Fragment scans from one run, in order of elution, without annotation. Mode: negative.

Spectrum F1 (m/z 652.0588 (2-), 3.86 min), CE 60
#Product m/z|abundance
109.030|410
125.025|989
137.025|397
169.015|444
249.040|645
275.020|766
289.072|785
299.020|387
300.999|999
343.010|576

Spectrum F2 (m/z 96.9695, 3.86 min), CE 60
#Product m/z|abundance
78.959|999
96.970|95

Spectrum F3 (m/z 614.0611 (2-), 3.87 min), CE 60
#Product m/z|abundance
91.462|492
123.045|227
125.024|405
137.024|218
229.014|321
275.019|659
289.073|225
299.991|328
300.999|999
322.981|392

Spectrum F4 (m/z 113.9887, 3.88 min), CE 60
#Product m/z|abundance
68.996|999
69.999|946
113.989|52

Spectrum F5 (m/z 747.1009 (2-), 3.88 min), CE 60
#Product m/z|abundance
123.045|252
125.024|999
137.024|344
161.025|359
249.040|400
275.020|401
289.072|631
299.022|300
300.999|690
407.077|350

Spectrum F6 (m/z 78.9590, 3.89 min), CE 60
#Product m/z|abundance
62.964|10
78.959|999

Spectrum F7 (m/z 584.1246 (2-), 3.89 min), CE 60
#Product m/z|abundance
91.460|414
109.030|241
121.030|229
123.045|303
125.025|999
151.040|340
161.025|235
177.019|399
243.031|152
289.073|312

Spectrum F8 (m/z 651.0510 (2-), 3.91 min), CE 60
#Product m/z|abundance
123.045|312
137.025|247
229.014|267
249.041|339
275.020|532
289.072|541
300.999|999
457.025|374
467.026|371
493.005|414

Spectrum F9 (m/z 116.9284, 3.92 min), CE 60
#Product m/z|abundance
73.030|40
99.926|898
116.929|999

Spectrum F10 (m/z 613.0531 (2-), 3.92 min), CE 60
#Product m/z|abundance
91.461|180
137.025|182
145.030|200
229.014|253
249.040|260
275.020|496
289.072|188
299.992|201
300.999|999
322.981|323

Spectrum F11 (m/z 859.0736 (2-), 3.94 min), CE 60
#Product m/z|abundance
145.029|66
201.020|80
229.014|149
249.041|73
275.020|196
283.997|71
299.990|133
300.999|999
450.997|74
633.072|81

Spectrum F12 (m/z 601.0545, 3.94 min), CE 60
#Product m/z|abundance
123.045|647
125.025|776
137.025|293
147.045|324
173.025|338
200.930|300
275.019|692
289.073|303
301.000|999
467.031|575

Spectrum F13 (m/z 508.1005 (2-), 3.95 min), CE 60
#Product m/z|abundance
109.030|120
122.037|82
123.045|203
125.025|999
137.025|92
151.040|292
161.025|152
169.014|153
243.029|108
289.072|162

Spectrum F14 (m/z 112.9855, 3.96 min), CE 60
#Product m/z|abundance
68.996|999
112.986|25

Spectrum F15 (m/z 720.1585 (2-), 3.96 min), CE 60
#Product m/z|abundance
109.030|123
123.045|181
125.024|999
151.040|176
161.025|326
175.040|148
243.029|201
287.057|133
289.072|199
407.079|122

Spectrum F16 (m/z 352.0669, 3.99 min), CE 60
#Product m/z|abundance
61.988|999

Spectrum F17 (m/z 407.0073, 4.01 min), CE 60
#Product m/z|abundance
99.926|444
116.929|999

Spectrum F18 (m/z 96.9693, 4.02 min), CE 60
#Product m/z|abundance
78.959|999
96.970|87

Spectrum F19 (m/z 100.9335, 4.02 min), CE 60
#Product m/z|abundance
59.014|14
73.029|30
83.931|163
100.934|999

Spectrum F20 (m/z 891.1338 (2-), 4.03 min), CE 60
#Product m/z|abundance
125.025|813
161.025|476
245.082|292
249.040|344
275.020|370
289.072|999
300.999|954
407.077|520
467.029|427
493.005|430

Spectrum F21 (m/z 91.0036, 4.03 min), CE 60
#Product m/z|abundance
53.959|982
63.787|976
71.129|999
73.448|930

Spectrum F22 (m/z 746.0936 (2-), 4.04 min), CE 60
#Product m/z|abundance
109.030|433
123.045|339
125.024|999
137.025|457
161.025|451
289.072|778
300.999|789
407.077|601
467.027|420
493.008|480

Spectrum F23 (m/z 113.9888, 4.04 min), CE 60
#Product m/z|abundance
68.996|999
69.999|950
113.989|46

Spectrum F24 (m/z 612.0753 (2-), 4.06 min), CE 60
#Product m/z|abundance
125.025|107
145.030|103
201.020|77
203.035|74
229.015|112
231.030|95
249.041|244
275.020|260
299.991|76
300.999|999

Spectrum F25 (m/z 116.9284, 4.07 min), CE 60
#Product m/z|abundance
73.029|33
99.926|921
116.929|999

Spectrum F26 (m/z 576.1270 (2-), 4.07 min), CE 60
#Product m/z|abundance
109.029|139
123.045|223
125.024|999
133.029|103
151.040|328
161.025|255
175.040|120
243.030|136
289.073|204
407.078|151

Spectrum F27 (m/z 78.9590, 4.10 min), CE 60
#Product m/z|abundance
62.964|8
78.959|999

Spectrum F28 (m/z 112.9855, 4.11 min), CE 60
#Product m/z|abundance
68.996|999
112.986|23

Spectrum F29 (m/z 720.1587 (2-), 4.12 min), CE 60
#Product m/z|abundance
109.030|162
123.045|157
125.025|999
151.040|184
161.025|397
175.040|135
243.030|233
287.057|161
289.073|283
407.079|124

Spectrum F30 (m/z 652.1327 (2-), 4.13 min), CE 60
#Product m/z|abundance
109.030|204
123.045|235
125.025|999
137.025|132
151.040|241
161.024|282
169.014|163
243.030|150
245.082|117
289.072|287

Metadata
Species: Quercus ilex
Acquired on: Thermo Q Exactive Orbitrap
Study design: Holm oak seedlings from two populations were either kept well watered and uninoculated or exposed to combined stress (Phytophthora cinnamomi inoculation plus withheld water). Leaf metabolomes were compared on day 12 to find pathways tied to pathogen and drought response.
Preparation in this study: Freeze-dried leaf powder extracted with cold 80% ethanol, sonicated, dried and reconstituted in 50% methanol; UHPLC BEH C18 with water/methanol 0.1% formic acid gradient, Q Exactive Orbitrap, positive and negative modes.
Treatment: control (watered, not inoculated)
Material: leaf
Method: negative mode
Time: day 12
Title: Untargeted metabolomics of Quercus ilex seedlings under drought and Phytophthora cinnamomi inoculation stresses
